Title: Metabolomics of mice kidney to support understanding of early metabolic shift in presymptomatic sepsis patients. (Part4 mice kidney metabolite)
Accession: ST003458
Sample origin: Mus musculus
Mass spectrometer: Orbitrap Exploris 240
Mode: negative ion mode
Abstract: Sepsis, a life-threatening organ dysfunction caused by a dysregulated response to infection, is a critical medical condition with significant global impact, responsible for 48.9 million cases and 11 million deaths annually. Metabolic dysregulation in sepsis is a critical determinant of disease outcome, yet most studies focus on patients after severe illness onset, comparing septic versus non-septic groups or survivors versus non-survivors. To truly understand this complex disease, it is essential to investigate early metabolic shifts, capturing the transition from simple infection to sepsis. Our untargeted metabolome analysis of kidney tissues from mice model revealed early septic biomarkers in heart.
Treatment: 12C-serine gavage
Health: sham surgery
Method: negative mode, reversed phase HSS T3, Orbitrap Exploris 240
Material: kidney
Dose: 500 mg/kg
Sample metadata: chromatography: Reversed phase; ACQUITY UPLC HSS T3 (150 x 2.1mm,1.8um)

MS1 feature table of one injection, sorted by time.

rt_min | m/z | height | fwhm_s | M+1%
5.07 | 486.932 | 1.6e5 | 3 | 50
5.07 | 504.994 | 1.0e5 | 3 | -
5.07 | 428.059 | 9.8e4 | 3 | -
5.07 | 494.965 | 8.5e4 | 3 | -
5.07 | 559.921 | 8.5e4 | 3 | -
5.07 | 415.231 | 8.1e4 | 5 | -
5.07 | 522.910 | 7.4e4 | 3 | -
5.07 | 451.965 | 5.5e4 | 3 | -
5.07 | 544.947 | 4.9e4 | 3 | -
5.09 | 288.120 | 1.5e5 | 3 | -
5.09 | 272.162 | 1.1e5 | 3 | -
5.10 | 267.098 | 2.1e5 | 3 | -
5.11 | 282.084 | 2.1e5 | 3 | -
5.11 | 237.934 | 5.9e4 | 11 | -
5.11 | 486.221 | 5.3e4 | 3 | -
5.11 | 345.178 | 5.2e4 | 3 | -
5.12 | 354.107 | 1.8e5 | 3 | -
5.12 | 318.131 | 1.2e5 | 3 | -
5.12 | 330.167 | 1.1e5 | 3 | -
5.12 | 311.974 | 1.1e5 | 3 | -
5.12 | 332.031 | 9.8e4 | 3 | -
5.12 | 329.183 | 7.7e4 | 3 | -
5.12 | 322.003 | 7.7e4 | 3 | -
5.12 | 356.104 | 6.3e4 | 3 | -
5.12 | 227.905 | 5.5e4 | 10 | -
5.13 | 327.986 | 3.3e5 | 3 | -
5.13 | 128.878 | 1.3e5 | 16 | -
5.13 | 338.015 | 1.3e5 | 3 | -
5.13 | 428.215 | 1.2e5 | 2 | -
5.13 | 301.050 | 9.1e4 | 3 | -
5.13 | 300.041 | 8.8e4 | 3 | -
5.13 | 133.907 | 6.1e4 | 5 | -
5.13 | 348.995 | 4.7e4 | 2 | -
5.14 | 237.088 | 1.5e5 | 3 | -
5.15 | 278.115 | 2.8e5 | 3 | -
5.15 | 294.110 | 1.3e5 | 2 | -
5.15 | 344.076 | 9.3e4 | 3 | -
5.17 | 360.141 | 8.2e4 | 3 | -
5.17 | 316.151 | 6.5e4 | 3 | -
5.18 | 235.082 | 1.2e5 | 3 | -
